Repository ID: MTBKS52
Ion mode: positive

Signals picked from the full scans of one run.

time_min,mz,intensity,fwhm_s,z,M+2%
8.79,158.004,1.5e1,10,-,-
8.80,115.971,2.6e1,8,-,-
8.80,258.892,1.4e1,9,-,-
8.80,147.966,6.1e0,5,-,-
8.80,185.988,5.1e0,5,-,-
8.80,139.025,3.7e0,3,-,-
8.81,114.973,1.9e1,4,-,-
8.81,223.992,6.1e0,2,-,-
8.82,157.040,4.1e0,4,-,-
8.83,143.965,1.4e1,5,-,-
8.84,114.017,3.0e0,6,-,-
8.85,111.984,2.2e1,4,-,-
8.85,115.967,1.8e1,10,-,-
8.85,130.013,8.1e0,10,-,-
8.85,182.984,2.1e1,9,-,-
8.85,101.508,5.1e0,3,-,-
8.85,137.964,4.1e0,3,-,-
8.85,262.855,3.0e0,2,-,-
8.87,117.966,9.1e0,7,-,-
8.87,201.008,6.1e0,6,-,-
8.87,270.884,4.1e0,3,-,-
8.87,274.861,3.0e0,3,-,-
8.88,144.985,6.1e0,5,-,-
8.88,239.880,2.1e0,7,-,-
8.89,144.996,3.7e0,5,-,-
8.90,183.971,4.1e0,4,-,-
8.90,125.963,3.9e0,6,-,-
8.90,112.959,1.4e1,5,-,-
8.90,113.014,1.2e1,3,-,-
8.90,100.011,9.1e0,7,-,-
8.90,102.013,5.8e0,7,-,-
8.90,111.636,2.0e0,6,-,-
8.91,111.986,2.8e1,18,-,-
8.91,154.995,2.2e1,8,-,-
8.91,223.988,6.1e0,5,-,-
8.92,100.508,2.0e1,12,-,-
8.92,165.989,8.1e0,5,-,-
8.92,125.984,4.1e0,5,-,-
8.92,253.913,3.0e0,3,-,-
8.93,124.964,4.1e0,6,-,-
8.94,171.991,1.6e1,8,-,-
8.94,147.966,8.1e0,3,-,-
8.94,208.941,4.1e0,4,-,-
8.95,117.960,7.1e0,5,-,-
8.96,115.965,1.5e1,3,-,-
8.96,110.520,5.1e0,4,-,-
8.97,241.887,1.9e1,5,-,-
8.99,112.521,1.1e1,4,-,-
9.00,434.234,4.1e0,6,-,-
9.00,217.107,2.0e0,4,-,-
9.01,131.972,5.4e0,5,-,-
9.01,170.981,4.1e0,7,-,-
9.01,143.964,1.6e1,4,-,-
9.01,142.988,9.9e0,6,-,-
9.01,199.995,8.1e0,10,-,-
9.01,275.888,7.1e0,2,-,-
9.02,111.877,3.0e0,4,-,-
9.03,113.015,1.1e1,4,-,-
9.03,116.976,2.0e0,5,-,-
9.04,265.120,6.1e0,3,-,-
9.05,486.108,2.6e1,6,-,-
9.05,288.281,6.1e0,4,-,-
9.05,102.013,5.2e0,5,-,-
9.05,222.056,4.1e0,4,-,-
9.06,112.965,1.5e1,4,-,-
9.06,102.084,7.1e0,4,-,-
9.06,149.951,7.1e0,5,-,-
9.06,446.260,3.1e0,4,-,-
9.07,100.510,2.5e1,13,-,-
9.07,111.522,1.7e1,14,-,-
9.07,790.404,8.5e0,3,-,-
9.07,101.511,4.1e0,3,-,-
9.07,110.521,3.0e0,5,-,-
9.07,530.074,3.0e0,6,-,-
9.07,475.259,1.8e1,6,-,-
9.07,113.019,9.3e0,4,-,-
9.07,142.971,6.1e0,3,-,-
9.07,119.054,5.1e0,7,-,-
9.08,389.190,2.5e1,9,1,-
9.08,512.837,2.0e0,3,-,-
9.09,101.010,6.1e0,4,-,-
9.10,267.126,2.6e1,7,-,-
9.10,241.887,2.0e1,5,-,-
9.10,102.126,4.1e0,7,-,-
9.10,110.521,3.0e0,5,-,-
9.11,419.233,2.5e1,5,-,-
9.11,169.979,1.6e1,3,-,-
9.11,487.242,5.1e0,7,-,-
9.12,130.007,1.0e1,4,-,-
9.12,369.171,1.0e1,4,-,-
9.12,106.072,8.6e0,7,-,-
9.12,140.988,6.9e0,4,-,-
9.12,208.950,6.1e0,3,-,-
9.12,101.074,7.1e0,7,-,-
9.12,253.906,5.3e0,5,-,-
9.12,391.280,3.0e0,5,-,-
9.13,137.988,5.1e0,3,-,-
9.14,115.969,1.9e1,7,-,-
9.15,139.989,2.7e1,11,-,-
9.15,466.230,2.6e1,9,-,-
9.15,491.093,5.1e0,3,-,-
9.16,156.968,1.2e1,3,-,-
9.16,138.965,4.1e0,4,-,-
9.17,133.925,2.0e0,5,-,-
9.18,389.203,1.3e1,5,-,-
9.18,169.976,1.7e1,8,-,-
9.18,106.076,5.1e0,3,-,-
9.18,124.963,4.1e0,3,-,-
9.19,112.517,1.4e1,6,-,-
9.20,184.986,2.3e1,12,-,-
9.20,155.974,2.0e0,3,-,-
9.20,101.090,2.0e0,5,-,-
9.21,143.963,1.9e1,10,-,-
9.21,267.128,1.6e1,4,-,-
9.22,488.259,6.2e0,3,-,-
9.23,433.253,2.1e1,7,-,-
9.23,476.248,4.1e0,3,-,-
9.23,171.999,1.9e1,4,-,-
9.23,100.509,1.9e1,5,-,-
9.23,112.521,7.1e0,10,-,-
9.24,404.208,2.3e1,3,-,-
9.24,102.028,6.1e0,5,-,-
9.25,121.062,1.8e1,4,-,-
9.26,140.993,1.2e1,4,-,-
9.26,117.934,8.1e0,7,-,-
9.27,100.512,1.5e1,2,-,-
9.27,147.973,9.1e0,5,-,-
9.27,187.947,6.1e0,5,-,-
9.27,109.016,3.0e0,6,-,-
9.28,101.073,7.1e0,4,-,-
9.29,115.965,2.1e1,12,-,-
9.29,100.017,8.8e0,8,-,-
9.29,109.522,6.1e0,4,-,-
9.30,171.149,4.1e0,5,-,-
9.30,304.280,3.0e0,4,-,-
9.30,149.041,3.0e0,4,-,-
9.31,241.892,2.1e1,4,-,-
9.31,126.960,6.3e0,4,-,-
9.32,102.095,1.1e1,3,-,-
9.32,138.981,8.1e0,6,-,-
9.33,171.994,1.3e1,14,-,-
9.33,147.966,6.8e0,5,-,-
9.34,102.034,6.1e0,4,-,-
9.35,111.981,2.9e1,8,-,-
9.35,112.961,1.6e1,16,-,-
9.35,114.019,3.0e0,5,-,-
9.37,111.521,2.0e1,18,-,-
9.39,101.073,5.1e0,5,-,-
9.40,111.524,1.9e1,7,-,-
9.42,169.982,1.8e1,9,-,-
9.42,143.959,1.4e1,3,-,-
9.42,153.983,1.2e1,5,-,-
9.42,182.959,1.2e1,3,-,-
9.45,236.952,4.1e0,4,-,-
9.45,110.522,6.1e0,10,-,-
9.45,101.510,4.1e0,7,-,-
9.46,159.964,1.1e1,6,-,-
9.46,125.970,6.1e0,3,-,-
9.46,128.027,3.0e0,5,-,-
9.47,114.018,2.0e0,5,-,-
9.48,112.520,1.3e1,5,-,-
9.49,184.985,2.3e1,13,-,-
9.50,101.070,6.1e0,6,-,-
9.51,241.888,3.1e1,5,-,-
9.51,100.510,2.6e1,16,-,-
9.51,149.028,5.6e0,3,-,-
9.53,360.824,3.0e0,4,-,-
9.54,201.005,9.1e0,6,-,-
9.55,111.520,2.4e1,9,-,-
9.55,184.989,2.0e1,4,-,-
9.56,115.970,2.2e1,4,-,-
9.56,156.972,1.6e1,8,-,-
9.56,129.958,4.1e0,3,-,-
9.56,149.021,3.0e0,3,-,-
9.58,111.983,2.0e1,5,-,-
9.58,282.224,3.0e0,3,-,-
9.60,145.975,5.1e0,3,-,-
9.61,114.973,1.2e1,7,-,-
9.61,185.980,4.1e0,5,-,-
9.61,199.986,7.4e0,8,-,-
9.62,112.961,1.9e1,7,-,-
9.62,102.015,6.1e0,3,-,-
9.62,124.966,5.3e0,7,-,-
9.63,143.962,1.4e1,3,-,-
9.63,125.966,5.1e0,4,-,-
9.64,230.237,2.0e0,5,-,-
9.65,111.985,1.9e1,8,-,-
9.65,147.975,9.1e0,3,-,-
9.65,112.519,9.1e0,9,-,-
9.65,165.983,7.7e0,5,-,-
9.65,109.519,2.0e0,5,-,-
9.66,241.889,2.3e1,5,-,-
9.67,137.983,1.1e1,4,-,-
9.67,113.020,9.3e0,15,-,-
9.67,114.016,4.1e0,3,-,-
9.68,115.965,2.4e1,6,-,-
9.69,156.965,9.8e0,5,-,-
9.69,101.069,4.1e0,3,-,-
9.69,271.880,4.1e0,5,-,-
9.70,169.977,1.8e1,3,-,-
9.70,143.038,8.1e0,2,-,-
9.71,156.993,6.6e0,4,-,-
9.72,102.094,8.0e0,5,-,-
9.72,110.523,5.9e0,7,-,-
9.72,139.989,2.7e1,7,-,-
9.72,286.887,4.1e0,4,-,-
9.73,270.888,3.0e0,8,-,-
9.73,114.073,3.0e0,3,-,-
9.75,111.519,2.4e1,4,-,-
9.75,182.982,1.9e1,4,-,-
9.75,163.988,8.1e0,3,-,-
9.75,102.130,3.0e0,4,-,-
9.76,154.999,1.5e1,5,-,-
9.76,101.505,3.0e0,5,-,-
9.78,102.037,6.1e0,4,-,-
9.78,114.977,7.1e0,7,-,-
9.78,110.520,5.1e0,6,-,-
9.78,237.964,2.0e0,5,-,-
9.79,113.013,1.1e1,7,-,-
9.80,241.891,2.2e1,5,-,-
9.80,153.991,9.1e0,4,-,-
9.80,101.510,4.1e0,7,-,-
9.80,113.517,3.0e0,4,-,-
9.82,137.960,3.0e0,5,-,-
9.82,185.981,3.0e0,5,-,-
9.83,112.516,1.4e1,13,-,-
9.83,113.022,1.0e1,5,-,-
9.83,100.017,7.1e0,4,-,-
9.84,158.004,1.2e1,4,-,-
9.85,100.510,3.2e1,40,-,-
9.85,139.991,2.8e1,8,-,-
9.85,154.991,2.5e1,5,-,-
9.85,114.970,1.4e1,5,-,-
9.85,139.024,3.0e0,4,-,-
9.86,171.994,1.2e1,20,-,-
9.86,202.956,2.0e0,5,-,-
9.88,139.024,3.0e0,4,-,-
9.89,259.893,4.1e0,3,-,-
9.89,143.038,5.1e0,4,-,-
9.89,102.037,4.1e0,4,-,-
9.89,142.993,4.1e0,4,-,-
9.90,154.996,2.4e1,4,-,-
9.90,156.967,1.4e1,9,-,-
9.90,102.095,6.1e0,6,-,-
9.90,274.873,4.1e0,3,-,-
9.91,117.940,6.1e0,4,-,-
9.91,259.909,5.1e0,3,-,-
9.93,110.519,4.1e0,7,-,-
9.94,100.016,6.1e0,3,-,-
9.94,182.955,6.1e0,4,-,-
9.94,101.003,4.1e0,5,-,-
9.96,241.887,2.1e1,4,-,-
9.96,126.959,7.1e0,6,-,-
9.96,163.997,6.1e0,4,-,-
9.96,102.129,5.1e0,10,-,-
9.97,112.520,1.1e1,7,-,-
9.98,258.893,1.5e1,3,-,-
9.98,256.923,2.0e0,4,-,-
9.99,111.983,2.2e1,15,-,-
9.99,101.070,7.4e0,5,-,-
10.00,446.260,1.3e1,7,-,-
10.00,114.977,6.7e0,5,-,-
10.00,101.009,4.1e0,5,-,-
10.00,270.886,2.0e0,4,-,-
10.00,308.895,2.0e0,4,-,-
10.00,169.982,1.6e1,5,-,-
10.00,101.510,6.2e0,4,-,-
10.02,153.011,9.1e0,3,-,-
10.03,101.075,8.1e0,10,-,-
10.03,139.025,4.1e0,4,-,-
10.04,154.996,2.0e1,8,-,-
10.05,112.516,9.1e0,6,-,-
10.06,145.928,1.0e1,8,-,-
10.07,199.983,5.3e0,4,-,-
10.07,151.977,3.0e0,2,-,-
10.08,139.995,2.7e1,5,-,-
10.08,102.029,8.1e0,11,-,-
10.08,116.981,4.1e0,5,-,-
10.09,110.976,4.1e0,5,-,-
10.10,101.013,7.1e0,3,-,-
10.10,188.976,2.0e0,4,-,-
10.11,159.969,1.4e1,5,-,-
10.11,446.275,4.1e0,7,-,-
10.11,415.213,1.6e1,12,-,-
10.11,114.967,6.1e0,3,-,-
10.12,102.094,9.1e0,2,-,-
10.12,117.932,6.1e0,5,-,-
10.12,127.965,4.1e0,7,-,-
10.14,158.006,1.2e1,4,-,-
10.14,242.891,7.1e0,5,-,-
10.15,101.069,6.1e0,5,-,-
10.15,460.268,5.1e0,6,-,-
10.16,135.120,6.1e0,6,-,-
10.16,191.177,5.1e0,4,-,-
10.16,115.971,2.2e1,4,-,-
10.16,497.304,1.5e1,5,-,-
10.16,101.010,6.1e0,4,-,-
10.16,119.088,3.0e0,6,-,-
10.17,360.313,5.3e0,5,-,-
10.18,447.242,4.1e0,3,-,-
10.18,109.524,4.1e0,2,-,-
10.19,143.957,1.6e1,3,-,-
10.19,366.152,1.2e1,5,-,-
10.19,113.014,1.0e1,7,-,-
10.19,369.159,4.1e0,4,-,-
10.19,127.984,2.0e0,2,-,-
10.21,111.522,2.3e1,15,-,-
10.21,241.889,2.3e1,6,-,-
10.21,112.961,1.8e1,8,-,-
10.21,100.015,8.8e0,6,-,-
10.21,110.516,5.1e0,6,-,-
10.21,416.193,4.1e0,6,-,-
10.21,102.506,3.0e0,4,-,-
10.21,174.948,3.0e0,5,-,-
10.22,141.006,1.0e1,6,-,-
10.22,102.131,6.1e0,6,-,-
10.22,153.987,8.1e0,3,-,-
10.22,191.170,3.0e0,5,-,-
10.23,112.519,1.6e1,4,-,-
10.23,169.979,1.6e1,8,-,-
10.23,337.237,9.7e0,3,-,-
10.24,142.988,1.1e1,4,-,-
10.24,103.959,3.0e0,3,-,-
10.25,313.897,3.0e0,5,-,-
10.26,115.966,2.5e1,5,-,-
10.27,111.983,2.5e1,17,-,-
10.27,337.233,1.2e1,5,-,-
10.27,730.309,9.1e0,3,-,-
10.27,130.015,5.1e0,3,-,-
10.27,119.089,3.0e0,3,-,-
10.28,353.280,2.8e1,7,-,-
10.29,403.823,3.0e0,3,-,-
10.29,519.149,2.0e0,6,-,-
10.31,476.285,2.8e1,5,-,-
10.31,730.274,1.4e1,5,-,-
10.31,335.269,8.8e0,5,-,-
10.32,130.009,1.2e1,5,-,-
10.32,101.067,4.5e0,7,-,-
10.33,184.984,1.7e1,5,-,-
10.33,337.242,9.1e0,8,-,-
10.33,366.646,2.0e0,4,-,-
10.33,156.994,6.9e0,5,-,-
10.33,135.115,5.1e0,7,-,-
10.34,110.955,3.0e0,4,-,-
10.35,139.987,2.6e1,7,-,-
10.35,153.007,4.1e0,4,-,-
10.36,100.015,7.0e0,4,-,-
10.36,144.980,6.1e0,6,-,-
10.36,366.143,5.1e0,5,-,-
10.37,113.017,1.6e1,14,-,-
10.38,111.118,6.1e0,4,-,-
10.38,497.297,6.1e0,5,-,-
10.38,115.969,2.1e1,5,-,-
10.38,167.983,4.1e0,4,-,-
10.39,182.981,2.4e1,4,-,-
10.39,110.522,1.2e1,3,-,-
10.41,139.991,2.9e1,6,-,-
10.41,111.986,1.8e1,5,-,-
10.41,268.896,2.0e0,6,-,-
10.42,128.957,3.4e1,4,-,-
10.42,112.520,1.4e1,13,-,-
10.43,117.962,9.1e0,4,-,-
10.44,683.631,2.0e0,4,-,-
10.45,143.959,2.3e1,12,-,-
10.45,171.993,1.0e1,5,-,-
10.45,137.974,5.1e0,4,-,-
10.45,270.890,4.1e0,4,-,-
10.46,731.298,2.2e1,3,-,-
10.46,142.961,6.2e0,5,-,-
10.46,125.962,6.1e0,5,-,-
10.47,335.265,1.9e1,5,-,-
10.47,158.007,1.9e1,7,-,-
10.47,142.987,9.1e0,4,-,-
10.47,282.910,5.1e0,4,-,-
10.47,124.953,4.5e0,3,-,-
10.47,101.504,4.1e0,5,-,-
10.47,577.296,4.1e0,3,-,-
10.48,699.379,2.3e1,4,1,-
10.48,367.147,1.7e1,8,-,-
10.48,112.517,1.1e1,4,-,-
10.48,114.965,9.1e0,5,-,-
10.49,730.298,3.4e1,7,-,-
10.49,100.513,2.1e1,4,-,-
10.49,108.970,2.0e0,4,-,-
10.50,176.974,6.1e0,3,-,-
10.50,109.020,4.1e0,5,-,-
10.51,144.975,6.1e0,5,-,-
10.51,124.967,4.1e0,2,-,-
10.52,699.357,2.3e1,4,-,-
10.52,158.005,1.4e1,3,-,-
10.54,111.519,2.0e1,3,-,-
10.54,143.044,4.1e0,6,-,-
10.54,493.269,3.0e0,4,-,-
10.54,695.410,1.0e1,5,-,-
10.54,236.935,6.3e0,4,-,-
10.54,109.522,5.1e0,3,-,-
10.54,208.944,4.1e0,4,-,-
10.55,155.992,7.1e0,4,-,-
10.55,183.982,6.1e0,5,-,-
10.55,112.080,6.1e0,3,-,-
